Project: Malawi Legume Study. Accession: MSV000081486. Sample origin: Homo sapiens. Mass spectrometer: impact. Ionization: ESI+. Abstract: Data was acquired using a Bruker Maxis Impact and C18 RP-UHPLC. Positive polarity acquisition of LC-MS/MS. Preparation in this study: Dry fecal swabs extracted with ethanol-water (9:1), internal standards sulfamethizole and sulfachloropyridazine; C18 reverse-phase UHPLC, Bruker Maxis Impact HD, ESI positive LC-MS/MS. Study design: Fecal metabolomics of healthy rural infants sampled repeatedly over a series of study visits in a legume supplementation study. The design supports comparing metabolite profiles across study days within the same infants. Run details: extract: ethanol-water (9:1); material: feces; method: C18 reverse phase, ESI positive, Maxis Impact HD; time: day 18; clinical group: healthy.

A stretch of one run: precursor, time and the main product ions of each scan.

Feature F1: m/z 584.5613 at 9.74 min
* 584.5663,100
* 280.2967,75
* 566.5538,39
* 298.3082,35
* 264.2671,31
* 582.3645,28
* 252.2640,23
* 582.8675,23
* 568.5638,18
* 493.3749,18
* 299.3116,17
* 567.5756,16
* 123.1194,16
* 322.3070,16
* 582.5599,14
* 242.2863,12
* 549.5605,12
* 564.5473,12

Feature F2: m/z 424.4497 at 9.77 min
* 424.4551,100
* 200.2013,11
* 121.1016,8
* 422.2246,6
* 90.9804,6
* 212.0469,6
* 102.0946,6
* 384.7912,6
* 219.1235,5
* 231.1024,5
* 237.0707,5
* 288.9523,5
* 264.1291,5
* 359.2372,5
* 143.9707,4
* 137.0595,4
* 195.1114,4
* 346.2561,4

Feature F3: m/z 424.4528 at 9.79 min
* 424.4532,100
* 325.2027,7
* 422.0821,6
* 104.0088,5
* 200.1985,5
* 380.3882,5
* 119.0840,5
* 255.2419,5
* 166.1232,5
* 227.9526,4
* 278.2941,4
* 233.1116,4
* 221.0571,4
* 287.1242,4
* 290.9051,4
* 252.1236,4
* 337.1497,4
* 359.2538,4

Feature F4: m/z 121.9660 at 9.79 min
* 121.9662,100
* 105.0742,5

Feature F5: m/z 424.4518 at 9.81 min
* 424.4507,100
* 90.9751,15
* 326.6881,13
* 157.0842,8
* 321.1598,8
* 310.8285,8
* 277.1002,8
* 109.0640,7
* 284.3250,7
* 386.9730,7
* 121.0598,6
* 295.1522,6
* 180.9863,6
* 402.9801,6
* 388.2104,6
* 220.0231,6
* 409.8269,6
* 203.1861,5

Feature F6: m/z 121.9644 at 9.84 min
* 121.9650,100
* 101.5303,9

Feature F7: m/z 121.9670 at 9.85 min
* 121.9659,100
* 122.0946,51
* 122.0735,21

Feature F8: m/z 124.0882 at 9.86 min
* 124.0863,100
* 83.0591,2
* 84.0621,1

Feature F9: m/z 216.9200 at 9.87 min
* 80.9468,100
* 90.9753,41
* 176.1300,36
* 148.0910,30
* 174.0914,22
* 198.1456,15
* 200.0953,15

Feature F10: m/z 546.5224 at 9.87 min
* 264.2683,100
* 546.5174,63
* 282.2844,42
* 265.2652,31
* 226.9516,29
* 298.3466,29
* 543.2616,17
* 283.2800,15
* 263.9595,15
* 528.5179,15
* 181.0948,14
* 222.9723,14
* 336.9867,13
* 83.0833,12
* 107.0840,12
* 139.1109,12
* 543.4835,12
* 137.1281,12

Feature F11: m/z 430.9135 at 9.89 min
* 226.9501,100
* 158.9630,27
* 90.9750,20
* 429.2821,16
* 428.3186,12
* 319.0793,12
* 222.9714,10
* 387.1839,10
* 429.3755,10
* 163.1109,9
* 260.1156,9
* 365.0280,9
* 318.0343,8
* 257.2234,8
* 317.8761,8
* 428.4204,8
* 87.9786,7
* 216.9189,7

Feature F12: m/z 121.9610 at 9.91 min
* 120.0809,100

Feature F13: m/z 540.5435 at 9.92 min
* 522.5249,100
* 523.5240,57
* 298.3122,32
* 256.2653,24
* 264.2717,24
* 284.2979,20
* 520.5034,17
* 524.5208,14
* 280.2983,12
* 336.9287,12
* 537.2533,10
* 266.2867,10
* 304.9774,9
* 242.2353,9
* 191.0109,9
* 311.2990,9
* 257.2625,8
* 320.2734,8

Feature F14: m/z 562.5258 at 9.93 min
* 562.5198,100
* 559.5121,41
* 560.5269,39
* 559.3757,21
* 560.3603,18
* 264.2635,17
* 559.4230,15
* 158.9678,14
* 282.2811,14
* 546.5294,13
* 515.3151,13
* 226.9469,12
* 560.4351,9
* 313.1329,8
* 90.9784,8
* 191.0719,8
* 547.5287,8
* 234.0142,7

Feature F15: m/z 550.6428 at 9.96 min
* 298.3446,100
* 264.2642,46
* 534.5195,44
* 547.5159,24
* 296.3257,20
* 273.1800,19
* 547.3523,19
* 296.2932,18
* 200.1167,17
* 328.0604,17
* 395.1020,17
* 537.1599,17
* 295.9451,16
* 463.3089,16
* 306.1258,15
* 261.1782,15
* 169.0268,14
* 230.9820,14

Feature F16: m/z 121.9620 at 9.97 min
* 121.9654,100
* 98.9558,8
* 83.0605,7

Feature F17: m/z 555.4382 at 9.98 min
* 555.4343,100
* 327.2272,43
* 552.6340,21
* 553.3425,12
* 273.1803,10
* 553.8399,10
* 264.2641,9
* 553.6458,9
* 551.6331,8
* 534.5322,8
* 536.5190,8
* 251.1931,7
* 411.7494,7
* 301.2061,7
* 223.0998,6
* 278.2873,6
* 325.1792,6
* 87.0425,6

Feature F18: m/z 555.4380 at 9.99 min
* 555.4377,100
* 327.2273,19
* 552.6361,14
* 273.1783,12
* 553.6431,8
* 553.8470,6
* 274.1890,5
* 551.6392,5
* 264.2706,4
* 552.5447,4
* 299.1961,4
* 534.5322,4
* 226.9458,4
* 395.8381,3
* 298.3475,3
* 80.9443,3
* 328.2224,3
* 208.2245,3

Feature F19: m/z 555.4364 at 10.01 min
* 555.4399,100
* 327.2279,46
* 273.1809,25
* 552.6371,16
* 553.2972,14
* 274.1886,10
* 553.2632,8
* 553.3570,8
* 328.2329,7
* 328.2126,6
* 551.6383,6
* 120.8852,5
* 254.2529,5
* 273.1464,4
* 552.3656,4
* 118.0426,4
* 157.0951,3
* 148.0112,3

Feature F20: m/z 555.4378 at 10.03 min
* 555.4326,100
* 273.1852,48
* 552.6422,37
* 553.3414,27
* 327.2293,24
* 328.2237,23
* 553.8489,23
* 298.3510,10
* 551.6294,10
* 553.6339,10
* 300.3444,8
* 183.1090,7
* 264.2814,7
* 287.0014,7
* 518.2016,7
* 246.8405,6
* 520.4752,6
* 553.4112,6

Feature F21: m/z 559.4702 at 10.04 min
* 559.4725,100
* 557.4999,15
* 557.2860,9
* 556.4418,8
* 557.4680,7
* 298.1240,5
* 153.0541,5
* 356.0856,4
* 557.3604,4
* 516.3403,4
* 335.2203,4
* 361.2401,4
* 275.1124,4
* 405.3883,4
* 161.1299,3
* 473.3932,3
* 556.2819,3
* 557.8377,3

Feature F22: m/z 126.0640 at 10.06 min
* 126.0658,100
* 124.0873,34
* 83.0582,20
* 85.0537,14
* 84.0597,13

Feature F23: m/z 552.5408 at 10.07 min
* 550.6293,100
* 264.2645,5
* 534.5253,5
* 298.3512,3
* 278.2913,2
* 535.5257,2
* 265.2673,2
* 282.2820,2

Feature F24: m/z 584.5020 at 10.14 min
* 584.5043,100
* 581.4509,22
* 325.2086,13
* 301.2102,11
* 582.8719,11
* 582.3687,9
* 582.4425,6
* 302.2110,3
* 400.9208,3
* 326.2110,3
* 224.0831,3
* 282.2805,3
* 560.3799,3
* 307.2683,3
* 582.2606,3
* 189.1586,3
* 379.1566,3
* 107.9658,3

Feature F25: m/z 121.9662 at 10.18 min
* 121.9656,100
* 122.0959,36

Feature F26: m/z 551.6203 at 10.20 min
* 298.3462,100
* 536.5385,75
* 501.3226,23
* 525.2413,23
* 284.2944,19
* 527.6294,19
* 549.4663,19
* 190.0280,19
* 299.3442,18
* 415.2765,17
* 245.0734,17
* 279.2761,17
* 412.9429,17
* 253.1149,16
* 518.5388,16
* 535.0035,16
* 181.1955,16
* 325.1206,15

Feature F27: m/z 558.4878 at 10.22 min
* 558.4795,100
* 541.4899,74
* 515.3201,71
* 175.1344,68
* 297.1209,40
* 319.2159,39
* 555.5685,37
* 281.3068,36
* 406.2054,35
* 475.6794,35
* 555.3072,35
* 252.8782,33
* 137.0805,32
* 107.9683,31
* 469.6906,31
* 512.4885,30
* 294.9405,29
* 423.0307,29

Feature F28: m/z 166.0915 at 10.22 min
* 124.0864,100
* 125.0723,12
* 83.0621,12
* 125.0916,6
* 120.0828,6
* 138.1015,5
* 84.0432,4

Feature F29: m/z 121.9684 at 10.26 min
* 121.9649,100
* 103.9529,8

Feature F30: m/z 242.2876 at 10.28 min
* 85.1023,100
* 195.9650,38
* 174.0131,25
* 223.1006,25
* 107.9645,24
* 226.1363,24
* 202.1438,23
* 154.1333,20
* 220.9845,18
